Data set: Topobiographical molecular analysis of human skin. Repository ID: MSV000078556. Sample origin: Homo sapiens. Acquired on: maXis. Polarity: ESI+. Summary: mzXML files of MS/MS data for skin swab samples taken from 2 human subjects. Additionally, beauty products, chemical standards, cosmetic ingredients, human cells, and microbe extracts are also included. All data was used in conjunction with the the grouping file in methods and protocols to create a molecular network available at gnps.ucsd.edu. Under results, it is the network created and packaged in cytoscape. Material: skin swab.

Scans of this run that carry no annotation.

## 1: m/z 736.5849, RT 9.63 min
<peaks>
733.5182 / 1000
734.0203 / 836
733.0162 / 828
734.5164 / 298
173.1520 / 219
117.0905 / 177
115.1105 / 170
698.4876 / 141
735.0209 / 111
175.1312 / 104
728.5623 / 83
231.1960 / 80
233.1736 / 80
115.0764 / 74
698.9858 / 69
367.2578 / 63
174.1599 / 60
699.4831 / 60
</peaks>

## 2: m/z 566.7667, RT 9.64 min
<peaks>
561.4106 / 1000
561.0772 / 727
214.1540 / 660
173.1521 / 526
563.0602 / 522
559.7607 / 415
562.7305 / 407
269.7202 / 383
563.3920 / 367
565.1037 / 356
243.1785 / 352
560.1015 / 336
561.7449 / 285
559.4232 / 269
117.0912 / 261
175.1372 / 249
233.1751 / 241
356.7835 / 221
</peaks>

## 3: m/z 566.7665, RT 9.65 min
<peaks>
561.4095 / 1000
173.1523 / 853
561.0762 / 734
565.0967 / 625
272.2014 / 527
559.4238 / 505
561.7462 / 484
562.7294 / 408
115.1124 / 386
270.2192 / 370
301.2138 / 359
269.7175 / 321
117.0892 / 315
559.7618 / 310
214.1545 / 299
301.7184 / 299
231.1933 / 293
563.3961 / 277
</peaks>

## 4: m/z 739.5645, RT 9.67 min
<peaks>
737.0696 / 1000
736.5687 / 890
737.5713 / 397
736.5001 / 161
736.9960 / 130
735.4960 / 116
735.9949 / 95
173.1533 / 84
117.0915 / 55
231.1930 / 43
714.0394 / 33
115.1106 / 31
728.0536 / 27
233.1758 / 26
714.5401 / 21
737.5002 / 21
715.0397 / 21
</peaks>

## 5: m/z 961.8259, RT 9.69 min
<peaks>
661.5439 / 1000
604.5391 / 986
662.5441 / 641
603.5369 / 634
323.2588 / 422
339.2885 / 359
97.1013 / 324
247.2401 / 324
940.8409 / 296
844.0971 / 289
886.8029 / 268
605.5465 / 261
959.6790 / 246
324.2514 / 239
923.7993 / 239
622.5505 / 218
960.1760 / 211
139.1114 / 190
</peaks>

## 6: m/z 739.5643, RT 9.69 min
<peaks>
736.5685 / 1000
737.0719 / 804
737.5717 / 412
736.4977 / 155
735.9980 / 151
736.9954 / 111
173.1526 / 53
115.1114 / 43
117.0900 / 42
735.4983 / 38
714.5410 / 37
175.1329 / 24
728.5601 / 22
</peaks>

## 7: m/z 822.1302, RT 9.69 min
<peaks>
231.1957 / 1000
173.1535 / 729
289.2360 / 462
347.2785 / 366
115.1118 / 331
232.1955 / 303
349.2587 / 292
175.1337 / 279
117.0918 / 271
291.2139 / 246
407.2958 / 191
405.3144 / 164
697.5074 / 164
115.0732 / 137
233.1746 / 137
483.3556 / 137
234.1736 / 126
159.1357 / 115
</peaks>

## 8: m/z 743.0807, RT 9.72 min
<peaks>
739.5472 / 1000
740.0490 / 682
739.0425 / 656
740.5502 / 268
714.5398 / 220
714.0392 / 198
741.0549 / 105
715.0402 / 70
740.1414 / 65
115.1112 / 62
175.1291 / 60
483.3773 / 60
298.7421 / 59
717.5012 / 57
739.8815 / 57
741.5535 / 57
117.0896 / 55
173.1560 / 55
</peaks>

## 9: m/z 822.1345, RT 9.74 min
<peaks>
173.1528 / 1000
231.1943 / 726
233.1743 / 423
289.2350 / 423
115.1117 / 415
117.0908 / 292
523.3808 / 220
347.2768 / 215
291.2171 / 200
639.4675 / 187
115.0777 / 164
174.1569 / 156
365.2907 / 146
349.2610 / 136
290.2398 / 133
348.2732 / 133
175.1328 / 131
249.2057 / 128
</peaks>

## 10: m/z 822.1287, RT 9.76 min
<peaks>
173.1535 / 1000
231.1938 / 795
289.2368 / 566
115.1115 / 490
117.0905 / 348
175.1333 / 271
233.1744 / 220
349.2562 / 218
347.2800 / 216
291.2137 / 196
232.1982 / 163
159.1362 / 160
249.2047 / 132
101.0962 / 109
407.2953 / 109
405.3247 / 96
523.3822 / 91
319.2499 / 82
</peaks>

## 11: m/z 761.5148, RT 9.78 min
<peaks>
727.5073 / 1000
728.0089 / 499
728.5115 / 457
729.0123 / 125
757.5001 / 103
759.5850 / 83
727.4086 / 71
735.4825 / 67
758.5554 / 65
741.9855 / 61
728.4147 / 59
347.1400 / 57
742.4979 / 57
729.5063 / 53
733.5128 / 53
758.0676 / 53
758.4772 / 53
369.2571 / 51
</peaks>

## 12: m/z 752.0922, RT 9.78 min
<peaks>
750.5768 / 1000
749.5712 / 792
714.0362 / 615
727.5064 / 615
173.1508 / 584
115.1137 / 563
117.0896 / 552
744.0515 / 448
727.9987 / 417
157.1182 / 313
224.1604 / 313
714.5450 / 313
749.0214 / 313
720.0597 / 292
746.0527 / 281
174.1419 / 261
323.2389 / 261
709.3730 / 261
</peaks>

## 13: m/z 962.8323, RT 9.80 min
<peaks>
661.5383 / 1000
662.5405 / 441
339.2891 / 364
603.5616 / 318
604.5391 / 292
265.2556 / 282
323.2551 / 282
960.6935 / 267
844.0889 / 221
605.5484 / 205
123.1166 / 200
177.1606 / 200
728.5039 / 200
153.1245 / 190
887.7886 / 185
135.1164 / 179
603.5441 / 169
606.5544 / 169
</peaks>

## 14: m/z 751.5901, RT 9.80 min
<peaks>
173.1543 / 1000
743.0668 / 953
117.0911 / 872
233.1725 / 582
715.5331 / 570
750.0695 / 558
714.0488 / 547
115.1108 / 523
749.5736 / 512
714.5353 / 442
748.5616 / 442
369.2634 / 419
311.2215 / 407
231.2028 / 372
744.5666 / 372
174.1559 / 360
567.5349 / 337
108.0851 / 314
</peaks>

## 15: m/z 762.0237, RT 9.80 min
<peaks>
728.0098 / 1000
727.5084 / 935
728.5112 / 433
729.0167 / 166
759.0651 / 107
173.1533 / 76
743.0025 / 72
759.5107 / 65
742.0063 / 60
184.0752 / 59
117.0933 / 50
728.5952 / 47
729.5169 / 47
746.0157 / 47
720.0127 / 45
755.8934 / 45
744.4852 / 41
758.0723 / 41
</peaks>

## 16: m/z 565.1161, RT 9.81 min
<peaks>
561.7479 / 1000
561.0753 / 888
561.4118 / 828
115.1111 / 806
563.0666 / 724
272.1957 / 702
269.7216 / 657
559.4236 / 627
559.7605 / 552
173.1549 / 545
563.3862 / 522
214.1562 / 492
562.7219 / 463
347.2857 / 410
231.1958 / 381
343.9052 / 373
301.2087 / 351
560.0926 / 351
</peaks>

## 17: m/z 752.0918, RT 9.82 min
<peaks>
173.1549 / 1000
175.1326 / 529
115.1111 / 491
743.0722 / 395
231.1984 / 376
568.5560 / 357
117.0905 / 352
233.1762 / 319
115.0750 / 290
269.7184 / 276
743.5556 / 267
749.6033 / 252
586.5729 / 243
727.5101 / 243
750.5803 / 243
298.7380 / 233
587.5671 / 181
284.2956 / 171
</peaks>

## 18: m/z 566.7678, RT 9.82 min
<peaks>
561.4086 / 1000
561.0785 / 988
559.7624 / 981
173.1538 / 795
214.1540 / 764
563.0635 / 739
562.0853 / 671
559.4213 / 646
231.1942 / 615
272.1941 / 590
323.2382 / 547
561.7410 / 528
175.1308 / 522
563.3951 / 503
115.1124 / 472
301.2105 / 466
233.1756 / 454
560.0916 / 435
</peaks>

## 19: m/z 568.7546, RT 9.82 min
<peaks>
567.0869 / 1000
566.7528 / 720
561.4127 / 574
561.0802 / 569
562.7307 / 299
563.0620 / 294
243.1756 / 287
214.1557 / 271
561.7444 / 268
173.1537 / 257
231.1959 / 257
269.7182 / 257
301.2170 / 238
565.4359 / 216
233.1758 / 209
369.2673 / 202
560.4263 / 181
298.7387 / 174
</peaks>

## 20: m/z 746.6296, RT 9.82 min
<peaks>
584.5607 / 1000
585.5630 / 420
266.2834 / 217
284.2938 / 159
173.1529 / 124
567.5590 / 114
586.5684 / 108
566.5479 / 102
254.2819 / 100
115.1129 / 80
231.1953 / 74
285.2963 / 70
743.9873 / 65
233.1714 / 61
267.2875 / 59
289.2365 / 57
269.7180 / 56
243.1833 / 47
</peaks>

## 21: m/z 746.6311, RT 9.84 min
<peaks>
584.5601 / 1000
585.5628 / 493
173.1529 / 194
284.2930 / 187
266.2833 / 128
566.5521 / 117
586.5691 / 112
267.2846 / 103
254.2828 / 85
233.1710 / 82
231.1929 / 80
567.5500 / 80
115.1115 / 71
269.7182 / 71
175.1326 / 62
290.2390 / 45
117.0891 / 44
743.4876 / 44
</peaks>

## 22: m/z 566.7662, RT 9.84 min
<peaks>
561.0788 / 1000
561.4113 / 654
173.1524 / 632
559.4257 / 482
272.1980 / 359
563.3956 / 332
561.7449 / 308
269.7156 / 289
115.1110 / 287
243.1741 / 276
565.0994 / 265
214.1560 / 244
562.0875 / 241
563.0628 / 230
233.1756 / 228
560.0931 / 222
301.2165 / 220
458.3558 / 206
</peaks>

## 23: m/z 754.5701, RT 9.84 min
<peaks>
752.0749 / 1000
751.5737 / 875
752.5746 / 476
173.1526 / 115
231.1952 / 87
115.1111 / 86
175.1324 / 41
743.5631 / 38
117.0893 / 36
233.1733 / 30
744.0628 / 26
270.2187 / 24
743.0614 / 24
174.1565 / 22
</peaks>

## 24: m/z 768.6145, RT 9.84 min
<peaks>
727.5081 / 1000
728.0114 / 1000
764.5167 / 679
173.1515 / 604
486.3406 / 509
289.2292 / 481
735.9910 / 472
766.6036 / 472
728.5142 / 443
744.9742 / 377
709.9691 / 368
765.5756 / 358
765.6208 / 292
235.1932 / 273
765.0222 / 273
735.5027 / 264
752.6035 / 264
243.1719 / 255
</peaks>

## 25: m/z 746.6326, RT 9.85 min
<peaks>
584.5602 / 1000
585.5654 / 427
266.2843 / 198
173.1531 / 184
284.2927 / 183
231.1950 / 156
566.5510 / 121
298.7406 / 88
269.7195 / 86
233.1747 / 79
115.1113 / 75
267.2842 / 75
586.5682 / 64
567.5521 / 62
214.1524 / 58
285.2957 / 56
289.2381 / 54
347.2782 / 53
</peaks>

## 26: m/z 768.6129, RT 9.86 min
<peaks>
728.0096 / 1000
728.4884 / 558
752.6033 / 547
727.5050 / 512
765.5842 / 477
766.6089 / 430
743.5110 / 418
766.0838 / 407
173.1507 / 372
610.5811 / 360
767.0815 / 360
269.7091 / 349
766.0294 / 349
753.6136 / 337
765.6479 / 337
108.0849 / 326
347.2789 / 314
486.3367 / 314
</peaks>

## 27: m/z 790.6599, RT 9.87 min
<peaks>
628.5874 / 1000
629.5905 / 679
282.2791 / 344
264.2678 / 159
610.5740 / 132
300.2929 / 104
788.0850 / 103
270.2786 / 100
787.5811 / 91
252.2664 / 89
630.5925 / 86
790.6512 / 79
265.2498 / 77
331.2084 / 77
631.5854 / 70
254.2843 / 68
757.0273 / 67
756.5442 / 65
</peaks>

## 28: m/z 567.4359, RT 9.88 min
<peaks>
561.0805 / 1000
561.4112 / 757
559.7631 / 575
233.1754 / 557
243.1741 / 529
173.1520 / 494
559.4269 / 464
214.1545 / 375
561.7489 / 366
565.4343 / 357
560.0948 / 347
562.7319 / 345
565.7703 / 345
301.2167 / 333
115.1130 / 315
272.1964 / 289
429.2826 / 277
330.2366 / 275
</peaks>

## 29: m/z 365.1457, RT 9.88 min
<peaks>
158.9648 / 1000
99.0551 / 322
</peaks>

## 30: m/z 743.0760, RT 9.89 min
<peaks>
566.5493 / 1000
231.1956 / 936
173.1529 / 871
584.5615 / 843
298.7410 / 438
115.1110 / 377
741.5426 / 358
739.8856 / 353
289.2377 / 321
740.0532 / 313
117.0901 / 285
233.1749 / 273
284.2949 / 273
567.5505 / 273
740.5460 / 269
250.1985 / 253
739.5510 / 249
740.2203 / 241
</peaks>

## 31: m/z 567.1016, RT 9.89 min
<peaks>
561.4122 / 1000
561.0759 / 761
559.7581 / 712
561.7473 / 683
173.1534 / 619
214.1548 / 426
559.4258 / 415
269.7185 / 395
233.1723 / 390
243.1749 / 339
272.1957 / 339
562.7319 / 339
301.2171 / 337
359.2599 / 288
563.3947 / 277
562.0827 / 266
231.1955 / 259
284.2104 / 248
</peaks>

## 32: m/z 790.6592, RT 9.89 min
<peaks>
628.5864 / 1000
629.5907 / 475
282.2787 / 254
264.2685 / 155
756.5305 / 136
265.2544 / 109
630.5901 / 103
300.2895 / 91
787.5742 / 89
610.5691 / 88
788.6619 / 83
164.9169 / 79
252.2682 / 77
173.1506 / 66
611.5770 / 61
270.2862 / 56
271.2836 / 56
254.2837 / 54
</peaks>

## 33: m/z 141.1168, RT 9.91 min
<peaks>
112.0865 / 1000
115.9639 / 218
126.9671 / 112
98.9614 / 97
100.9536 / 91
85.0800 / 83
116.9704 / 65
128.9646 / 62
113.0912 / 59
98.0700 / 56
119.9435 / 56
</peaks>

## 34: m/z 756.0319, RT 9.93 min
<peaks>
754.0536 / 1000
752.0698 / 684
752.5740 / 386
753.0784 / 274
756.0280 / 241
173.1536 / 188
117.0898 / 182
753.5272 / 179
706.4767 / 148
736.4939 / 148
251.1512 / 146
725.0002 / 146
751.5693 / 140
753.5763 / 129
115.1144 / 123
280.1753 / 123
232.1924 / 120
735.4929 / 120
</peaks>

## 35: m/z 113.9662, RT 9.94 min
<peaks>
113.9635 / 1000
111.9680 / 109
108.9609 / 80
97.9566 / 61
101.0076 / 61
112.0183 / 52
98.9550 / 47
100.9536 / 47
110.0157 / 45
</peaks>
